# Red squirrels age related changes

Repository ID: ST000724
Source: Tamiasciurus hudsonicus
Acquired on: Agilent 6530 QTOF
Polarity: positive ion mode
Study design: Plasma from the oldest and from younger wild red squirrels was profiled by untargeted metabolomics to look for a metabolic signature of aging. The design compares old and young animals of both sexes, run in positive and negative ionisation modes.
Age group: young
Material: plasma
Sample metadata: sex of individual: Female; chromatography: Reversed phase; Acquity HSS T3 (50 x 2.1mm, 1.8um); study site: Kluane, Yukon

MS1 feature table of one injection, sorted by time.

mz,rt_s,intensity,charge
239.048,156,9.3e3,1
137.014,157,2.9e3,-
181.066,163,3.8e3,-
223.085,163,3.6e3,-
221.090,163,3.1e3,-
151.059,163,4.3e3,-
188.125,163,4.2e3,-
143.066,163,3.2e3,-
298.114,164,2.9e3,-
202.142,165,1.6e4,-
144.100,165,2.9e3,-
364.132,165,4.3e3,1
86.097,166,4.7e3,-
195.110,166,3.3e3,-
281.148,167,4.7e3,-
230.094,167,3.5e3,-
118.086,167,7.2e3,-
132.101,169,9.7e3,1
110.009,169,2.8e3,-
158.003,169,4.0e3,-
265.079,170,4.5e3,-
127.052,170,6.2e3,-
137.046,170,4.5e3,-
338.151,170,2.9e3,-
260.094,171,9.6e3,-
238.111,171,6.1e3,-
251.035,173,4.3e3,2
311.125,173,6.8e3,1
157.084,173,6.0e3,-
207.033,174,3.2e3,-
135.013,174,2.9e3,-
251.034,174,5.0e3,2
225.045,174,4.9e3,-
480.135,175,5.2e3,1
199.105,175,3.7e3,1
276.181,176,7.6e3,1
328.140,176,5.7e3,-
185.076,177,3.9e3,-
185.072,178,4.2e3,-
435.152,179,2.9e3,1
229.071,179,8.2e3,-
141.054,179,4.9e3,-
158.011,180,3.3e3,-
448.181,180,3.3e3,-
185.077,181,5.4e3,-
209.072,181,5.3e3,-
170.082,181,2.9e3,-
399.174,182,7.6e3,1
182.077,182,2.9e3,-
337.137,183,1.7e4,1
140.070,183,1.0e4,-
182.985,183,4.4e3,-
386.145,183,4.4e3,1
144.101,184,5.0e3,-
142.085,187,3.4e3,-
382.180,189,9.4e3,1
97.970,189,3.0e3,-
172.977,190,6.9e3,-
141.958,190,1.7e4,-
208.132,190,3.3e3,-
181.052,190,3.1e3,-
171.063,191,7.1e3,-
126.974,191,2.9e3,-
221.043,191,2.9e3,-
129.055,191,8.6e3,-
158.018,191,5.5e3,-
147.071,191,3.1e3,-
111.044,192,7.9e3,-
101.060,192,4.5e3,-
178.090,193,1.0e4,-
114.091,193,4.1e3,-
100.113,195,2.9e3,-
146.117,196,1.4e4,1
213.074,197,4.5e3,-
385.194,198,5.7e3,1
309.178,198,5.4e3,1
158.004,198,3.7e3,-
384.116,199,8.1e3,1
126.091,199,4.3e3,-
435.177,203,5.2e3,-
129.536,203,5.2e3,-
194.086,204,9.0e3,-
150.052,204,4.0e3,-
244.079,204,3.3e3,-
141.053,207,3.8e3,-
304.176,207,3.1e3,1
126.975,207,3.0e3,-
279.135,207,3.1e3,-
261.101,210,5.4e3,-
196.062,210,4.5e3,-
194.117,210,3.7e3,-
218.043,210,3.5e3,-
59.050,211,4.5e3,-
61.008,212,5.9e3,-
203.030,212,4.0e3,-
205.094,212,3.0e3,-
146.117,213,1.5e4,-
100.112,213,3.7e3,-
129.055,214,3.5e3,-
199.058,214,3.0e3,-
485.090,215,9.7e3,1
244.154,215,3.1e3,-
311.160,215,1.6e4,-
217.104,216,1.4e4,1
195.122,216,3.8e3,-
237.123,216,1.0e4,1
255.133,216,9.2e3,1
277.116,217,5.2e3,-
179.070,219,1.3e4,-
133.081,219,4.2e3,-
145.079,219,2.9e3,-
399.212,220,9.8e3,-
130.066,220,9.5e3,-
143.071,220,6.0e3,-
118.073,220,6.0e3,-
651.224,220,4.4e3,1
150.091,220,3.4e3,-
131.067,220,2.9e3,-
144.080,220,1.1e4,-
413.180,220,9.1e3,1
132.082,221,1.7e4,-
431.169,221,8.8e3,1
243.053,221,8.0e3,1
197.113,221,7.8e3,-
147.062,221,6.1e3,-
170.060,221,4.3e3,-
169.047,222,3.0e3,-
528.111,223,4.1e3,1
312.130,225,1.0e4,-
384.116,225,5.2e3,1
334.114,225,4.3e3,1
199.059,227,4.9e3,-
126.975,228,3.2e3,1
367.151,230,7.4e3,1
304.173,230,5.9e3,-
89.531,230,4.9e3,-
215.096,231,1.5e4,1
201.050,231,3.4e3,-
324.021,232,6.0e3,-
197.128,233,7.4e3,-
59.050,234,9.9e3,-
135.101,234,4.4e3,-
211.059,234,7.1e3,1
117.091,234,3.5e3,-
287.076,235,3.4e3,-
339.131,235,6.1e3,1
130.082,235,3.2e3,-
153.055,235,3.1e3,-
558.244,237,4.2e3,1
146.116,238,5.7e3,-
115.076,239,3.1e3,-
339.989,240,3.3e3,-
158.083,242,1.2e4,-
83.050,242,5.9e3,-
180.064,242,7.4e3,-
132.101,242,6.1e3,-
227.123,244,3.9e3,-
340.996,244,4.9e3,-
343.061,245,6.4e3,1
611.092,246,7.8e3,1
118.086,246,6.8e3,-
626.058,246,4.6e3,-
159.029,246,1.4e4,-
183.529,246,1.1e4,2
325.033,246,7.9e3,1
251.053,246,7.7e3,-
449.084,246,7.6e3,2
595.125,246,5.0e3,1
242.027,246,5.0e3,2
141.018,246,4.6e3,-
627.064,247,9.6e3,1
194.067,247,7.8e3,-
597.105,247,6.0e3,1
382.021,247,4.9e3,-
194.112,247,2.9e3,-
371.030,248,3.3e3,-
214.051,251,6.7e3,-
181.080,251,3.4e3,-
192.069,252,6.9e3,1
60.081,253,8.5e3,-
165.112,254,1.4e4,-
103.076,254,4.2e3,-
178.087,257,2.9e3,-
139.073,259,9.4e3,-
233.129,260,9.3e3,1
211.060,260,2.9e3,-
246.074,261,7.3e3,1
182.079,261,5.8e3,-
277.118,261,3.4e3,-
288.108,262,6.6e3,-
175.531,262,4.4e3,2
122.060,262,9.5e3,-
160.096,263,4.1e3,-
220.120,263,3.1e3,-
189.019,265,7.2e3,1
245.074,265,3.8e3,-
227.040,265,3.8e3,1
189.072,265,3.4e3,-
211.059,266,7.2e3,-
175.035,268,7.3e3,-
226.017,268,5.8e3,-
73.066,268,3.2e3,-
135.102,268,9.4e3,-
215.023,268,3.1e3,-
174.053,269,6.0e3,-
267.044,269,4.1e3,-
210.046,270,7.9e3,-
146.064,270,2.9e3,-
251.072,270,3.0e3,-
126.977,271,2.8e3,-
245.047,273,7.3e3,-
223.069,273,2.9e3,-
183.110,273,2.8e3,-
245.045,274,7.6e3,-
298.097,274,1.4e4,1
116.095,274,5.2e3,-
508.269,275,8.6e3,1
198.046,275,5.2e3,-
311.128,275,4.7e3,-
79.055,275,2.9e3,-
424.212,276,6.9e3,1
414.183,276,9.8e3,1
97.038,276,3.1e3,-
172.977,281,7.5e3,-
151.073,281,1.0e4,-
248.118,281,7.1e3,-
111.081,282,2.8e3,-
262.146,284,3.1e3,-
181.084,285,3.7e3,-
126.976,285,2.9e3,-
183.099,286,3.8e3,-
155.070,287,1.2e4,1
251.103,289,8.5e3,1
273.085,289,1.1e4,1
153.053,289,4.2e3,-
226.017,292,4.6e3,-
210.045,292,5.2e3,-
267.045,293,3.3e3,1
242.061,293,3.3e3,-
364.047,293,2.9e3,1
259.040,293,3.6e3,1
348.076,294,2.8e3,-
224.030,294,7.2e3,-
364.051,294,2.9e3,-
218.018,295,5.5e3,-
334.088,295,3.5e3,-
425.072,295,3.0e3,-
162.055,296,1.1e4,-
403.089,296,1.1e4,1
199.041,296,5.5e3,2
413.044,296,4.1e3,1
598.112,296,3.6e3,1
152.071,296,3.4e3,-
576.129,296,1.6e4,1
397.071,296,9.1e3,1
616.102,296,6.7e3,-
383.088,296,6.2e3,1
615.702,296,4.8e3,1
293.046,296,4.7e3,-
513.419,296,2.9e3,3
155.013,297,9.9e3,-
275.012,297,3.9e3,-
216.075,297,3.6e3,-
616.504,297,2.8e3,-
615.903,297,7.9e3,-
239.148,297,6.0e3,1
266.139,297,5.5e3,-
616.303,297,3.9e3,-
261.041,298,5.9e3,-
130.158,299,3.2e3,-
531.122,299,3.8e3,1
183.099,300,7.5e3,1
190.050,302,4.3e3,-
227.124,303,6.5e3,-
228.064,303,4.3e3,-
229.065,303,2.9e3,-
174.055,304,1.1e4,-
167.070,305,3.0e3,-
158.003,308,4.2e3,-
110.009,309,3.0e3,-
224.099,310,2.8e3,-
793.229,314,1.2e4,1
386.129,314,3.4e3,2
397.119,314,3.1e3,2
771.248,315,7.3e3,1
182.985,315,4.4e3,1
192.106,316,4.3e3,-
158.012,319,3.6e3,-
118.094,319,4.6e3,-
227.135,323,9.0e3,-
154.060,327,3.5e3,-
93.055,328,7.1e3,1
138.063,329,1.3e4,-
120.054,330,1.2e4,-
211.103,334,4.5e3,-
136.083,334,4.3e3,-
126.985,335,3.2e3,-
280.136,338,2.8e3,-
217.046,339,3.9e3,-
170.028,339,3.1e3,-
134.045,339,3.2e3,-
155.074,340,1.5e4,1
115.081,340,1.1e4,-
777.237,340,6.5e3,1
61.013,340,6.3e3,-
455.156,340,1.0e4,-
69.075,340,5.8e3,-
183.067,340,5.2e3,-
97.070,341,2.9e3,-
287.164,341,4.4e3,2
209.119,342,3.7e3,-
272.108,344,8.5e3,-
217.067,345,4.5e3,-
118.086,345,4.3e3,-
323.077,346,1.6e4,1
76.042,346,1.2e4,-
318.122,346,3.0e3,-
252.089,351,8.7e3,-
360.205,351,3.9e3,1
274.072,352,4.6e3,1
360.202,352,4.0e3,1
256.118,352,2.8e3,-
183.065,353,9.3e3,-
126.979,354,3.6e3,-
229.063,354,3.1e3,-
334.143,356,3.0e3,-
197.081,357,3.2e3,-
241.142,358,2.8e3,-
258.091,359,8.2e3,1
257.103,364,3.7e3,-
172.099,366,2.9e3,-
248.074,367,3.4e3,-
283.176,368,7.6e3,1
300.202,368,3.8e3,-
183.080,368,3.4e3,-
373.725,371,3.2e3,2
211.095,374,4.5e3,-
318.112,376,1.0e4,1
300.101,376,5.3e3,-
219.113,378,3.0e3,-
416.219,378,4.5e3,1
252.135,383,4.2e3,-
260.187,383,1.3e4,1
323.076,385,5.0e3,1
137.061,386,3.8e3,1
233.093,386,1.8e4,1
255.076,386,8.3e3,1
203.140,387,1.1e4,-
264.068,387,3.9e3,-
242.085,388,3.1e3,-
130.084,389,3.1e3,-
213.076,390,4.6e3,-
188.076,390,3.3e3,-
380.172,390,3.0e3,1
385.134,391,6.4e3,-
171.100,392,1.6e4,1
73.066,392,3.4e3,-
209.087,393,4.8e3,-
209.083,393,6.4e3,-
388.220,395,5.3e3,2
239.139,395,5.2e3,-
167.068,395,3.2e3,-
273.086,396,8.2e3,-
107.049,400,1.3e4,1
189.053,400,1.3e4,1
131.050,400,4.4e3,-
369.132,400,9.1e3,1
149.060,400,6.5e3,1
246.170,402,2.8e3,-
171.100,405,7.7e3,1
364.176,405,5.3e3,1
283.136,405,2.8e3,-
329.139,405,5.4e3,-
139.112,407,1.8e4,1
83.050,407,3.5e3,-
371.240,408,3.4e3,-
307.080,410,5.5e3,1
142.966,412,2.8e3,-
143.072,413,3.4e3,-
183.064,414,1.0e4,-
216.064,414,8.7e3,-
194.085,414,8.7e3,1
143.068,415,4.4e3,-
275.159,418,4.0e3,-
255.129,419,7.4e3,1
174.113,419,5.2e3,-
128.107,419,4.0e3,-
196.095,419,7.4e3,-
194.084,421,1.0e4,-
184.097,425,3.4e3,-
209.116,426,5.9e3,-
206.080,426,3.6e3,-
215.137,428,8.0e3,1
327.202,429,8.1e3,1
344.229,430,7.9e3,1
297.139,431,7.1e3,1
189.054,432,2.9e3,-
922.010,433,1.1e4,-
211.128,434,4.2e3,-
86.097,439,4.1e3,1
